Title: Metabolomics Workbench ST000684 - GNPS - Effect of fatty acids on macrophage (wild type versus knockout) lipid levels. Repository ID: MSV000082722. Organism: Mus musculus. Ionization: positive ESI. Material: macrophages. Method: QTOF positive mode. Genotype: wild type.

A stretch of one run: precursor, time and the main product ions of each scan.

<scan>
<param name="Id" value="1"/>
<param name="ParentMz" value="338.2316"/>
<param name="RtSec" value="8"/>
<mz>59.0619 60.0653 60.0817 84.0803 149.0197 171.1378 255.1376 256.9628 279.1526 280.0950 280.1665 296.1896 321.1899 321.2368</mz>
<h>999 174 216 39 70 27 68 35 52 46 26 40 52 50</h>
</scan>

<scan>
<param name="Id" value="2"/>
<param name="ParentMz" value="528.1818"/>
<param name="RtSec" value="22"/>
<mz>160.0403 174.0550 184.0701 215.1247 229.1412 250.1733 309.1214 353.1114 468.1443 475.2636 493.2768 510.1964 511.1952 511.3022</mz>
<h>222 159 106 83 221 222 466 999 108 103 394 718 185 200</h>
</scan>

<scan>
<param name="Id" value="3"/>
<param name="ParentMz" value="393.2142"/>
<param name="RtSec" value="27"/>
<mz>149.0224 150.0234 205.0793 206.0899 279.1532 280.1631 311.1176 311.1484 333.1217 357.1992 375.2213 376.2175 376.2552 393.2095</mz>
<h>64 30 15 19 17 40 19 28 16 17 34 15 74 999</h>
</scan>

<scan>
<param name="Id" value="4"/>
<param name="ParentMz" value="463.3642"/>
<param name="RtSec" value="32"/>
<mz>88.1127 376.2588 463.3630</mz>
<h>583 121 999</h>
</scan>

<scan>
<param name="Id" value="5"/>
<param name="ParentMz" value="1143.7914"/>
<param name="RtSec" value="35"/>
<mz>376.2596 393.2865 751.5132 768.5392 769.5386 1143.7943</mz>
<h>530 999 320 993 23 389</h>
</scan>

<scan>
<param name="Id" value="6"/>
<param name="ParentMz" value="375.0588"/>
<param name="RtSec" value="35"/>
<mz>59.0621 88.1120 256.9628 280.2344 290.1809 292.1147 315.1528 315.1903 333.1139 339.2236 340.2234 357.1852 357.2895 358.2320</mz>
<h>732 999 409 228 232 233 242 242 248 313 690 707 514 451</h>
</scan>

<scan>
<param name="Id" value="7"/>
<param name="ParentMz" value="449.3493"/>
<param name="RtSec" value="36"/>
<mz>74.0968 376.2601 415.3205 449.3483</mz>
<h>122 123 7 999</h>
</scan>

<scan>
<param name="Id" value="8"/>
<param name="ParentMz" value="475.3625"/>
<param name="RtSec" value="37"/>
<mz>59.0635 60.0658 88.0748 88.1126 89.1163 100.1123 119.0853 293.1939 302.1876 376.2584 387.1786 415.2071 416.2122 475.3631</mz>
<h>55 13 13 24 14 40 16 15 18 545 38 77 42 999</h>
</scan>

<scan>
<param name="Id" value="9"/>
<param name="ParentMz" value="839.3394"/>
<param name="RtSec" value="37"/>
<mz>88.1120 425.1341 453.1662 463.3640 464.3677 839.3419</mz>
<h>29 38 146 853 999 27</h>
</scan>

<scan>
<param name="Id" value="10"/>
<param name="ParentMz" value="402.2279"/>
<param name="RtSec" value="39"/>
<mz>88.1127 256.2643 293.2071 342.0985 342.2633 349.2650 353.2327 367.2509 367.2818 384.3126 385.2177 385.2514 385.2832 402.2293</mz>
<h>999 271 52 38 730 38 45 158 65 409 45 50 93 906</h>
</scan>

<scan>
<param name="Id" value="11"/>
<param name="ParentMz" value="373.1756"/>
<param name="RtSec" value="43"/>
<mz>59.0626 230.2487 235.1482 271.9450 306.2112 309.1297 338.2082 338.2769 341.1576 355.2120 355.2526 356.1131 356.2542 373.1791</mz>
<h>790 32 23 20 30 21 19 37 19 36 36 43 31 999</h>
</scan>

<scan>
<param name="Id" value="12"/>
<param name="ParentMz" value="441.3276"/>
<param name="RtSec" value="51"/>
<mz>88.1143 180.9787 181.9913 198.9905 229.1517 380.9532 381.1198 381.2021 423.1854 423.2913 423.3296 424.2488 424.2668 441.3211</mz>
<h>158 645 202 367 142 183 220 421 116 154 424 502 116 999</h>
</scan>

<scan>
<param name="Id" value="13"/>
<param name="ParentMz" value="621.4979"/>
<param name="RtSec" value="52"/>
<mz>184.0694 230.2466 231.2489 343.2254 348.3175 361.2775 370.2960 480.3349 561.3530 586.4042 592.9590 603.3565 604.3381 621.4932</mz>
<h>96 999 110 145 27 47 28 32 21 28 21 28 40 895</h>
</scan>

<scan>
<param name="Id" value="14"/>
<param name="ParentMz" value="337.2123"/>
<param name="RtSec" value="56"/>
<mz>59.0622 137.0989 175.1156 216.9577 236.1363 253.1346 254.1399 276.9657 279.0936 302.2190 305.2075 319.1846 319.2073 337.2112</mz>
<h>999 31 28 47 33 29 80 36 156 31 38 45 32 841</h>
</scan>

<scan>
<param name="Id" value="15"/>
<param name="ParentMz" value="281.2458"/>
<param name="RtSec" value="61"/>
<mz>57.0712 109.0989 121.0310 122.0330 123.0321 149.0226 150.0252 151.0286 205.0853 206.0877 207.0913 245.2218 249.1914 263.2315</mz>
<h>29 24 32 44 39 570 821 999 61 59 181 40 25 59</h>
</scan>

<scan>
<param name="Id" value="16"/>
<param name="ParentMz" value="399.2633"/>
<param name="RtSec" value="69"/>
<mz>55.0560 57.0720 83.0859 98.9840 101.0963 143.0097 199.0719 225.0903 243.1003 299.1618 338.9683 381.3140</mz>
<h>21 61 26 24 83 50 617 20 24 999 40 98</h>
</scan>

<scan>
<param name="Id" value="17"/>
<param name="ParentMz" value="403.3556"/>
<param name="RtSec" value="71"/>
<mz>59.0626 98.0609 256.2611 274.2731 368.2804 371.3287 385.2827 403.3521</mz>
<h>184 44 94 999 26 84 22 601</h>
</scan>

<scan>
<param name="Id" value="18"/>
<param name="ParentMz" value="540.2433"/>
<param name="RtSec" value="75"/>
<mz>184.0719 192.9557 343.1913 379.1530 405.1430 445.1669 445.1896 479.1855 480.2502 482.3148 482.3374 497.2033 523.2193 540.2446</mz>
<h>61 25 91 26 238 59 58 999 25 91 44 26 990 675</h>
</scan>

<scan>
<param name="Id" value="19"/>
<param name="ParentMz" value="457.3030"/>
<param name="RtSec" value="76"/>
<mz>59.0625 180.9818 184.0770 299.1474 311.2225 337.2050 375.3687 379.3085 397.2332 397.2825 399.2265 399.2774 422.3229 440.3821</mz>
<h>999 233 214 109 167 448 92 184 157 94 126 94 97 99</h>
</scan>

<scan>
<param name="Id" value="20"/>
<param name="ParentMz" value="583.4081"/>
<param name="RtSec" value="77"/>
<mz>144.1008 184.0721 400.3423 524.3322 581.5658 583.4070</mz>
<h>28 154 139 96 5 999</h>
</scan>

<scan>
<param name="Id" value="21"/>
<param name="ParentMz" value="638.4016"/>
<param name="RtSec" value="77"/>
<mz>184.0740 185.0763 339.2885 479.1908 523.4763 578.3315 580.3430 580.3693 603.3050 620.3226 620.3676 621.3317 621.3961 638.4028</mz>
<h>172 20 80 30 91 32 33 25 13 20 17 25 20 999</h>
</scan>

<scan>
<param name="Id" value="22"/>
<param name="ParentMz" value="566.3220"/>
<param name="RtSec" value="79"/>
<mz>146.9835 184.0727 288.2524 361.2679 369.2011 377.3005 383.2533 505.2050 507.2486 508.3312 508.3498 531.3625 549.3076 566.3300</mz>
<h>13 123 13 18 13 9 10 118 131 11 12 24 7 999</h>
</scan>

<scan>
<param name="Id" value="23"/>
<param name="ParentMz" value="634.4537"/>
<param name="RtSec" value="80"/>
<mz>89.0583 133.0851 177.1102 184.0720 247.2051 255.1490 291.2306 335.2604 491.2913 573.4037 616.3541 617.4243 632.4185 634.4468</mz>
<h>10 21 16 58 16 8 34 12 9 11 9 187 14 999</h>
</scan>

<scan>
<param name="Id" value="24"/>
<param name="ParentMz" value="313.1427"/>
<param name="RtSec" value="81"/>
<mz>59.0614 65.0411 91.0545 121.0299 149.0229 205.0874 239.0725 268.2623 295.2300 296.2022 313.1426</mz>
<h>20 27 779 24 999 346 70 126 39 25 516</h>
</scan>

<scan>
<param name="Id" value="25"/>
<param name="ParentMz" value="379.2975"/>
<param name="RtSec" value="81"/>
<mz>59.0651 101.0687 101.1053 157.0990 183.1185 214.9543 232.0766 250.0888 319.2390 361.2838 361.3253 362.1777 362.2021 379.2958</mz>
<h>40 32 51 64 25 59 110 119 35 105 26 34 115 999</h>
</scan>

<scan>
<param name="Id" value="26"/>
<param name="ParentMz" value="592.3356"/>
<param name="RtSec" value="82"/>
<mz>146.9834 184.0719 198.1799 314.3420 367.1970 387.2859 409.2682 451.2968 451.3213 533.2647 534.3593 574.5198 574.5416 575.3140</mz>
<h>144 927 71 89 91 220 189 80 92 999 354 106 219 76</h>
</scan>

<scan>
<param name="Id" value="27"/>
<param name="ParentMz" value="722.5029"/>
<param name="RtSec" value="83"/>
<mz>133.0849 177.1129 184.0709 247.2032 291.2286 309.2006 335.2494 339.2903 686.4189 704.3991 704.4315 705.4772 720.2025 722.5010</mz>
<h>13 8 35 7 16 7 6 7 10 15 15 119 5 999</h>
</scan>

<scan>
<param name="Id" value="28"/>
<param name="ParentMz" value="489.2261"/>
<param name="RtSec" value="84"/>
<mz>59.0624 105.0718 249.1115 301.1477 383.1406 392.3463 409.3844 429.2926 429.3452 431.0842 454.3094 471.3202 472.3273 489.2237</mz>
<h>266 192 60 66 105 136 149 79 71 48 146 50 199 999</h>
</scan>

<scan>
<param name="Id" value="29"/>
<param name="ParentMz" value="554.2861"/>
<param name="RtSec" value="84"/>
<mz>133.0991 184.0731 354.2774 411.9701 413.2708 413.3222 478.3154 496.3383 554.2900</mz>
<h>19 227 21 20 879 22 23 467 999</h>
</scan>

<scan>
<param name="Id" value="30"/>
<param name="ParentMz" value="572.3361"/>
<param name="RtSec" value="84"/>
<mz>86.0951 167.9720 184.0735 185.0747 186.0732 294.1883 397.2941 511.2233 512.2837 514.3237 529.2393 554.3734 555.4258 572.3342</mz>
<h>7 12 235 12 11 23 14 31 8 15 26 32 21 999</h>
</scan>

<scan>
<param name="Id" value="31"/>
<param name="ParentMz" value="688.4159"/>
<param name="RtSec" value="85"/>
<mz>133.0837 184.0729 411.3029 503.3028 505.3443 547.3821 568.2371 629.3013 629.3463 670.3816 670.4025 670.4325 671.4937 688.4167</mz>
<h>28 110 29 75 45 30 29 42 81 29 47 54 204 999</h>
</scan>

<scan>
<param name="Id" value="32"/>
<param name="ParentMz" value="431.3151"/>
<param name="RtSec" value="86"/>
<mz>59.0619 88.1121 289.2156 311.2030 351.2569 364.2911 367.2939 371.2864 377.2809 385.3176 395.2886 395.3073 413.3100 414.3012</mz>
<h>115 87 225 110 84 91 80 80 81 164 207 110 999 121</h>
</scan>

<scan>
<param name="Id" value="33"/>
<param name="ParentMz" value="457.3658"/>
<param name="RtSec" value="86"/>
<mz>59.0634 149.1340 167.1448 296.2976 311.1159 397.2941 399.3548 399.3811 416.3303 416.3542 439.3370 439.3543 440.2742 440.3080</mz>
<h>346 96 84 999 131 92 370 130 170 219 87 78 87 117</h>
</scan>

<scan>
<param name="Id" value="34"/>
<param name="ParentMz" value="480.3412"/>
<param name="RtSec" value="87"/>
<mz>104.1064 184.0705 319.2229 345.1258 385.1561 399.2968 409.2690 427.2803 439.3201 445.3017 462.3194 463.2051 463.3170 480.3400</mz>
<h>53 48 37 60 20 24 24 25 63 36 20 143 48 999</h>
</scan>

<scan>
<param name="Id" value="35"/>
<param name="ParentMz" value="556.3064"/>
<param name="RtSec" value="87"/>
<mz>133.0837 371.2236 415.2816 498.3452 539.4258 556.3073</mz>
<h>24 63 999 59 24 655</h>
</scan>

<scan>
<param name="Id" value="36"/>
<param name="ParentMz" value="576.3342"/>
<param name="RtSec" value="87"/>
<mz>88.1105 149.0216 184.0738 280.1588 281.1617 313.2830 364.2646 435.3077 479.3883 496.4140 517.2815 518.3211 558.3141 576.3342</mz>
<h>64 66 85 50 42 39 97 75 175 287 44 96 72 999</h>
</scan>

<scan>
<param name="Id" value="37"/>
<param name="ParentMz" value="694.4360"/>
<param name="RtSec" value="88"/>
<mz>184.0720 398.3209 416.3534 579.5352 636.3935 658.4152 659.3716 659.4171 676.3768 676.4003 676.4245 676.4517 677.4374 677.5251</mz>
<h>465 32 150 999 194 225 32 176 35 70 57 37 73 37</h>
</scan>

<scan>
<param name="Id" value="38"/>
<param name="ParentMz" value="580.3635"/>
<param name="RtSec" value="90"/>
<mz>104.1083 184.0718 217.1041 266.2916 279.1743 279.2557 282.0777 301.1402 302.1437 364.2566 439.3330 520.2991 522.3552 580.3593</mz>
<h>9 251 14 9 7 8 8 152 161 24 7 13 111 999</h>
</scan>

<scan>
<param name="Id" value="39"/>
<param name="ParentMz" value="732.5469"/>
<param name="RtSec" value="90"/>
<mz>133.0853 177.1109 184.0724 453.3015 454.3059 455.3351 547.3328 674.4135 696.4146 714.3945 714.4269 714.4678 715.5137 732.5460</mz>
<h>19 15 66 13 18 27 34 35 12 8 25 20 109 999</h>
</scan>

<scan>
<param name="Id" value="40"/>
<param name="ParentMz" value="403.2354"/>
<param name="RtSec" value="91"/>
<mz>59.0611 129.0161 139.0009 157.0203 185.0813 217.0380 259.1546 273.1040 284.2686 329.1617 343.1162 345.2020 385.3028 403.2401</mz>
<h>533 452 193 191 311 293 345 183 546 350 168 796 385 999</h>
</scan>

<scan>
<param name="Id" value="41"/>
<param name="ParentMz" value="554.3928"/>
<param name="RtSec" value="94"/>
<mz>184.0726 413.3063 478.3302 496.3406 554.3925</mz>
<h>107 36 61 999 139</h>
</scan>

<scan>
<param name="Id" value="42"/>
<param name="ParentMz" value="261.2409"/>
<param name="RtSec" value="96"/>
<mz>89.0616 98.9747 99.9794 140.0009 141.0039 158.9940 159.0164 160.0016 160.0343 178.0539 200.0593 201.0600 226.1930 261.2402</mz>
<h>170 999 160 209 95 272 126 227 227 107 113 85 120 413</h>
</scan>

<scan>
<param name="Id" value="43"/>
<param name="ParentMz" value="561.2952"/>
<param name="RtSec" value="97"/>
<mz>59.0636 185.0809 283.2214 283.2807 356.3068 404.2484 501.2722 502.2485 503.2254 503.3521 543.3342 544.3972 559.5879 561.2975</mz>
<h>75 25 110 10 12 12 17 31 10 10 11 21 11 999</h>
</scan>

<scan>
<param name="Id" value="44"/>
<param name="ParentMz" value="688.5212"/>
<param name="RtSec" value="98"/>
<mz>133.0836 177.1096 184.0712 221.1349 257.2490 301.2684 505.3550 547.3655 629.3441 630.4122 653.3336 670.3851 671.4910 688.5190</mz>
<h>18 14 155 14 14 19 18 14 14 14 19 41 95 999</h>
</scan>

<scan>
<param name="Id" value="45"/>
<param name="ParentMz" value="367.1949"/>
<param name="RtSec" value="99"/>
<mz>88.1118 89.1155 191.0372 219.0759 231.0696 243.0666 257.0795 280.0935 301.1494 309.1999 322.3054 322.3167 349.3083 367.1949</mz>
<h>232 64 12 12 10 6 12 9 7 8 8 12 17 999</h>
</scan>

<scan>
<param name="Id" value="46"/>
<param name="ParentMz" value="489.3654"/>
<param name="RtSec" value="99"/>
<mz>59.0630 197.1279 211.1225 301.1354 407.1723 411.2967 413.3086 429.2841 429.3112 430.2973 454.3376 472.2195 472.2670 489.3644</mz>
<h>147 15 15 55 16 21 11 43 33 11 17 11 17 999</h>
</scan>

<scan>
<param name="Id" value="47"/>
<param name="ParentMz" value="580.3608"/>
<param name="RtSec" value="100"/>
<mz>104.1082 184.0721 217.1051 301.1405 302.1434 302.3014 439.3032 504.3473 522.3535 580.3604</mz>
<h>13 260 15 104 111 16 23 40 561 999</h>
</scan>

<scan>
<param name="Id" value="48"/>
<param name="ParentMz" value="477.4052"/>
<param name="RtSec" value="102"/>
<mz>59.0625 102.1281 314.2747 403.1964 414.3091 416.2328 434.2412 442.3328 459.2896 459.3803 460.2701 460.3177 460.3443 477.4052</mz>
<h>186 33 54 18 22 41 89 36 16 23 35 16 31 999</h>
</scan>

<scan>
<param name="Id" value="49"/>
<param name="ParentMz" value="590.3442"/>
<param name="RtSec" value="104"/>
<mz>88.1133 184.0740 227.0933 364.2629 437.3335 449.3268 493.4272 510.4377 530.1195 532.3376 555.3584 572.3406 573.2225 590.3487</mz>
<h>22 43 37 64 46 130 34 60 39 37 21 57 24 999</h>
</scan>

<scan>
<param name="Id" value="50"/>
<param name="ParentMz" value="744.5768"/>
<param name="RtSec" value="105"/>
<mz>184.0729 282.2779 300.2899 467.3558 561.3555 685.3522 685.3975 686.3777 686.4443 726.3957 726.4235 726.4608 727.4131 744.5798</mz>
<h>460 653 420 83 64 131 51 49 60 86 61 109 49 999</h>
</scan>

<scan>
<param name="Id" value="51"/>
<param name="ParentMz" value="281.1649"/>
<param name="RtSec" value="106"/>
<mz>93.0335 94.0342 121.0285 122.0302 123.0352 149.0222 150.0255 151.0271 205.0845 206.0895 207.0911 281.1652</mz>
<h>22 24 40 39 30 539 842 999 48 49 195 256</h>
</scan>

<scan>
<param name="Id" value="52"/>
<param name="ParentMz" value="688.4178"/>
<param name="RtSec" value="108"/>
<mz>184.0715 272.2569 341.2848 503.2982 503.3230 628.3347 629.2938 629.3553 630.3937 653.4637 670.3557 670.3967 670.4264 688.4150</mz>
<h>108 20 9 13 9 13 13 20 16 18 10 18 14 999</h>
</scan>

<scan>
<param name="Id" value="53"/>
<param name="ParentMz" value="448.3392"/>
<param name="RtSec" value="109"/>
<mz>267.1974 302.2544 303.2488 321.2531 327.2156 328.2254 349.2575 367.2946 377.2795 395.2938 413.3061 413.3482 431.3205 448.3369</mz>
<h>33 39 47 57 56 80 74 49 220 999 268 37 193 574</h>
</scan>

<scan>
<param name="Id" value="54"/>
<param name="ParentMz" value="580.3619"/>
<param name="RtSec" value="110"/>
<mz>124.9986 184.0723 272.2547 301.1423 302.1435 302.3040 313.2740 364.2608 439.3103 520.2993 522.3560 537.2646 562.3711 580.3633</mz>
<h>7 206 7 96 104 18 17 9 79 7 141 14 8 999</h>
</scan>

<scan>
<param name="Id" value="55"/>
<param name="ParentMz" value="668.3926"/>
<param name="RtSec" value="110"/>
<mz>146.9805 184.0722 272.2567 341.3041 485.3197 553.5131 608.3361 609.3130 610.4124 650.3442 650.3865 650.4094 651.3873 668.3880</mz>
<h>7 26 20 7 125 15 79 133 12 7 23 15 7 999</h>
</scan>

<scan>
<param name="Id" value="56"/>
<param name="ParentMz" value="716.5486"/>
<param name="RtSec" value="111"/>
<mz>184.0717 254.2466 272.2579 439.3414 601.5159 656.3620 657.3334 657.3672 658.4056 698.3759 698.4265 698.4587 699.3705 716.5397</mz>
<h>346 168 999 308 24 22 31 44 158 23 80 38 117 324</h>
</scan>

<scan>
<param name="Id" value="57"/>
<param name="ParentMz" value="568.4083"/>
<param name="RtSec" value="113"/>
<mz>104.1067 184.0721 492.3446 510.3556 568.4081</mz>
<h>21 123 61 999 208</h>
</scan>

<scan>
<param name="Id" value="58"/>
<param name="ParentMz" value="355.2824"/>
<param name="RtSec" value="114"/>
<mz>149.0230 184.0758 199.0724 243.0563 279.1579 295.2532 295.2774 305.2447 320.2596 320.2963 323.2703 337.3117 338.1924 355.2789</mz>
<h>149 65 79 58 151 64 64 76 84 78 151 57 57 999</h>
</scan>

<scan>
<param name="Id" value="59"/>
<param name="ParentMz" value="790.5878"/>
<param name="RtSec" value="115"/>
<mz>184.0722 510.3716 532.3429 605.5493 731.3649 731.4254 732.4303 732.4645 732.5052 754.4819 772.4706 772.5131 773.5677 790.5792</mz>
<h>106 19 33 397 22 38 45 69 26 37 126 36 40 999</h>
</scan>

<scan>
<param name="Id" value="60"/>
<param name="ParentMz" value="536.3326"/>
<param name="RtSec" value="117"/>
<mz>173.0789 184.0709 253.0519 258.2772 266.2868 279.2690 364.2585 395.3183 415.1944 476.2424 518.3110 518.3256 519.2780 536.3394</mz>
<h>153 68 23 19 38 22 290 78 150 205 27 44 54 999</h>
</scan>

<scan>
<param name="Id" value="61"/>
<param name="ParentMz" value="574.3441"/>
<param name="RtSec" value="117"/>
<mz>149.0230 205.0853 211.0972 272.2684 279.1579 296.1852 308.0883 364.2590 411.3220 539.4347 574.3475</mz>
<h>402 382 62 21 999 34 31 31 30 23 692</h>
</scan>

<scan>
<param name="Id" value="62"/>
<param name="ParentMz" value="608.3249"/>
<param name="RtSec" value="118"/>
<mz>104.1061 149.0244 184.0720 205.0871 313.1408 433.1954 445.2051 467.3602 489.2290 492.2640 492.2861 548.2982 590.3564 608.3202</mz>
<h>41 25 314 24 96 46 29 34 42 51 63 123 22 999</h>
</scan>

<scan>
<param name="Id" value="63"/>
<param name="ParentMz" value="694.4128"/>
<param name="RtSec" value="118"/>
<mz>184.0714 511.3419 579.5311 618.4141 634.3601 634.4208 635.3244 636.4121 644.4209 676.3721 676.4300 677.3480 677.4156 694.4035</mz>
<h>70 79 304 24 29 18 73 148 18 35 16 14 28 999</h>
</scan>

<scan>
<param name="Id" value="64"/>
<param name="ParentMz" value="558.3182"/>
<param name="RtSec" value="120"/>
<mz>104.1078 135.1146 291.1572 353.3080 411.3103 417.3024 435.3184 497.1937 497.2117 498.2195 498.2567 499.2898 515.2679 523.3184</mz>
<h>33 24 71 26 91 999 29 102 38 83 62 109 179 24</h>
</scan>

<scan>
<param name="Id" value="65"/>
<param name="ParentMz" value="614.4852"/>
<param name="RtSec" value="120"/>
<mz>89.0603 133.0849 177.1093 184.0732 336.1283 415.2523 451.2227 473.2585 532.3341 555.3050 556.4003 597.3391 597.4556 614.4814</mz>
<h>16 29 21 63 19 20 17 24 56 64 58 16 189 999</h>
</scan>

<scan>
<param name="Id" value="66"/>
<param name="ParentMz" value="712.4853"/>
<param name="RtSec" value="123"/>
<mz>184.0715 469.2936 529.3514 529.3755 594.3756 653.3389 694.4003</mz>
<h>166 39 27 25 999 59 43</h>
</scan>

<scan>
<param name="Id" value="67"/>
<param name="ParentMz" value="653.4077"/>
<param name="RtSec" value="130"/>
<mz>184.0727 295.1962 296.1965 341.3049 375.2275 467.3748 468.3736 477.3564 552.4395 593.3802 594.3251 618.3788 635.4041 653.3997</mz>
<h>21 28 21 23 17 20 165 300 62 17 43 132 130 999</h>
</scan>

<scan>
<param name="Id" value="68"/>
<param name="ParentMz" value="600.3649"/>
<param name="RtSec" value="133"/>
<mz>184.0724 206.1133 211.0972 279.2712 360.1241 364.2706 415.2550 417.2974 459.3130 469.2895 541.2858 557.2859 582.3687 598.4164</mz>
<h>534 75 63 67 197 63 172 138 319 79 676 999 68 74</h>
</scan>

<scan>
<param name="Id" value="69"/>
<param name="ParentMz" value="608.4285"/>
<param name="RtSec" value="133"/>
<mz>184.0719 217.1068 313.1429 352.2269 392.2891 449.3581 467.3287 467.3690 482.3589 550.3823 590.3420 590.3680 591.4042 608.4205</mz>
<h>278 9 18 15 11 23 8 36 28 12 17 17 14 999</h>
</scan>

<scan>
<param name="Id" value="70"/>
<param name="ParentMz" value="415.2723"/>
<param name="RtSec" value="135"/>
<mz>295.1940 355.2172 379.2996 397.3110</mz>
<h>999 192 28 129</h>
</scan>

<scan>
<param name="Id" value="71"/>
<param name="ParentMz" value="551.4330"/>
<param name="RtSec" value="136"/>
<mz>184.0754 295.1945 313.2076 343.2273 364.2637 365.2646 410.3277 431.1314 439.3017 469.2897 551.4333</mz>
<h>29 958 27 102 24 25 25 20 48 410 999</h>
</scan>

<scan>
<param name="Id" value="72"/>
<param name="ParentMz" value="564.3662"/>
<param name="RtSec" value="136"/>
<mz>127.0750 183.1015 184.0723 201.1109 266.2838 324.1215 364.2612 423.3251 423.3498 438.2964 470.2959 546.3521 547.1642 564.3658</mz>
<h>17 56 74 109 61 31 349 42 35 83 19 46 18 999</h>
</scan>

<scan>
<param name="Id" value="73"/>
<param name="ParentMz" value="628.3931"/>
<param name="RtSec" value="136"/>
<mz>133.0856 415.2564 445.3293 465.2452 487.2807 487.3401 487.3729 546.3516 568.3318 569.3236 570.3624 585.3204 611.4758 628.3893</mz>
<h>12 23 65 28 39 18 12 93 15 279 18 21 47 999</h>
</scan>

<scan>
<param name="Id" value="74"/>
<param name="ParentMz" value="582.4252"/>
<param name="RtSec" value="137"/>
<mz>184.0723 506.3582 524.3704</mz>
<h>109 65 999</h>
</scan>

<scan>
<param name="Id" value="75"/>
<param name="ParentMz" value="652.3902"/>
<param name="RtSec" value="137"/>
<mz>184.0718 295.1922 341.3050 467.3706 469.3188 511.3909 537.4919 551.4335 592.4562 593.3175 611.4618 634.3566 635.3994 652.3843</mz>
<h>47 170 28 241 26 32 23 253 23 101 25 28 24 999</h>
</scan>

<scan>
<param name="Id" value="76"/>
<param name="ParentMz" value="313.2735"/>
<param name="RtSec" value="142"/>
<mz>59.0628 65.0394 91.0544 121.0265 135.1183 149.0223 205.0849 239.0791 281.2441 296.1919 313.2745</mz>
<h>59 20 701 31 25 999 300 28 51 29 108</h>
</scan>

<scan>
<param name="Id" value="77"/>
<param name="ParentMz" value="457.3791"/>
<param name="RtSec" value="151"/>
<mz>59.0623 180.9778 184.0732 301.1434 397.1440 397.2875 399.2747 421.3109 422.3810 440.3342</mz>
<h>999 27 107 30 35 35 46 72 48 37</h>
</scan>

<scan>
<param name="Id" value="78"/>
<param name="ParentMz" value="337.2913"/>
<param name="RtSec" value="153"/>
<mz>59.0625 279.0948 337.2883</mz>
<h>979 30 999</h>
</scan>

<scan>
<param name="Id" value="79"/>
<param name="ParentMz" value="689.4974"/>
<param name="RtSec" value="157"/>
<mz>184.0754 393.2935 398.2298 415.2343 484.3619 504.3846 530.4111 548.4070 629.4093 654.4644 671.4059 672.4922 680.9871 689.4921</mz>
<h>72 21 26 20 27 31 29 31 25 50 43 23 33 999</h>
</scan>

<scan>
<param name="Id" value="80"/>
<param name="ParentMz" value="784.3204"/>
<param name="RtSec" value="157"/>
<mz>309.2796 571.1556 649.2110 689.2426 766.4748 767.2914 767.5559 784.3207</mz>
<h>87 21 117 100 59 999 41 176</h>
</scan>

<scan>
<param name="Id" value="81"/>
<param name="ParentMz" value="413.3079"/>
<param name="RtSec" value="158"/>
<mz>59.0624 184.0686 189.0894 229.1259 283.1602 285.2243 301.1340 301.1490 326.1887 353.2711 363.3244 367.2967 395.3011 413.3108</mz>
<h>51 36 25 26 25 22 51 28 30 21 28 25 220 999</h>
</scan>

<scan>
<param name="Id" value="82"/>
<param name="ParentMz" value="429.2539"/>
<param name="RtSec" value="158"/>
<mz>59.0620 184.0741 295.1925 301.1343 309.2052 309.2208 351.2726 369.2349 380.3197 383.3307 411.2868 412.1786 412.3513 429.2537</mz>
<h>57 65 686 33 161 60 39 150 77 56 73 58 56 999</h>
</scan>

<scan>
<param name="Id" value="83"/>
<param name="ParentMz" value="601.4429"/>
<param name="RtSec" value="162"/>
<mz>89.0607 133.0847 177.1129 301.1431 313.3093 365.2607 390.2798 415.2603 416.2520 584.4343 592.9182 593.4282 593.4787 601.4413</mz>
<h>34 71 38 13 24 15 19 35 16 35 171 54 16 999</h>
</scan>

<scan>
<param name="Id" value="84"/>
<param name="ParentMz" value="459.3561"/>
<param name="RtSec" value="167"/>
<mz>59.0617 184.0714 301.1379 381.3216 398.2658 399.0718 399.1592 399.2417 399.3287 418.2672 418.2903 441.3789 442.3224 459.3603</mz>
<h>163 35 182 30 28 28 28 111 59 28 28 29 44 999</h>
</scan>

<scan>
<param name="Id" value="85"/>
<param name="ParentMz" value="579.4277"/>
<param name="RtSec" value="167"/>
<mz>301.1400 579.4227</mz>
<h>999 230</h>
</scan>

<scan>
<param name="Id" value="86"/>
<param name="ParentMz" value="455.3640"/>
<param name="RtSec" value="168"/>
<mz>59.0616 102.1302 119.0799 184.0769 227.1936 301.1406 321.2101 321.2365 395.1069 395.2446 395.2690 414.2662 437.3459 455.3596</mz>
<h>166 40 33 53 49 23 999 53 26 255 46 117 36 177</h>
</scan>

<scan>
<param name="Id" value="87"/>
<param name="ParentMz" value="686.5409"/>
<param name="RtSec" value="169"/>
<mz>149.0234 167.0344 184.0710 279.1597 391.2812 408.3046 408.3233 503.3716 545.4265 627.3832 668.4051 669.4128 669.5115 686.5344</mz>
<h>69 18 139 73 215 29 18 39 25 32 60 20 108 999</h>
</scan>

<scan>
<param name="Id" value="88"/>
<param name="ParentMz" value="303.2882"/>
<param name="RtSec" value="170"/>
<mz>57.0723 59.0636 89.1194 113.0597 128.9561 138.9691 180.9813 216.1456 261.0986 303.2874</mz>
<h>41 343 26 87 31 129 73 161 177 999</h>
</scan>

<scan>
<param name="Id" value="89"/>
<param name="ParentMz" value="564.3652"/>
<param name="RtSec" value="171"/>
<mz>173.0797 184.0711 294.3094 307.2977 392.2924 423.3496 443.2231 461.2383 503.2458 504.2768 529.3788 546.3517 547.3428 564.3659</mz>
<h>167 17 52 23 292 44 293 34 36 452 30 55 17 999</h>
</scan>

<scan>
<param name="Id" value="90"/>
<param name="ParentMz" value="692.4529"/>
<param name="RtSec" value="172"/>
<mz>184.0718 302.1401 413.2740 414.2631 507.3925 551.4284 577.5179 614.3783 634.4224 674.4337 675.3151 675.3356 690.2726 692.4520</mz>
<h>119 17 19 34 21 29 163 15 20 27 10 9 9 999</h>
</scan>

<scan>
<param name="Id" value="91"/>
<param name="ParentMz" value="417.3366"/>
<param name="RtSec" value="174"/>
<mz>133.0959 159.1137 173.0947 335.1297 339.3003 353.3166 363.3137 371.3235 381.2998 381.3177 382.3314 399.3224 400.3288 417.3393</mz>
<h>46 62 48 85 68 279 63 71 51 132 125 752 56 999</h>
</scan>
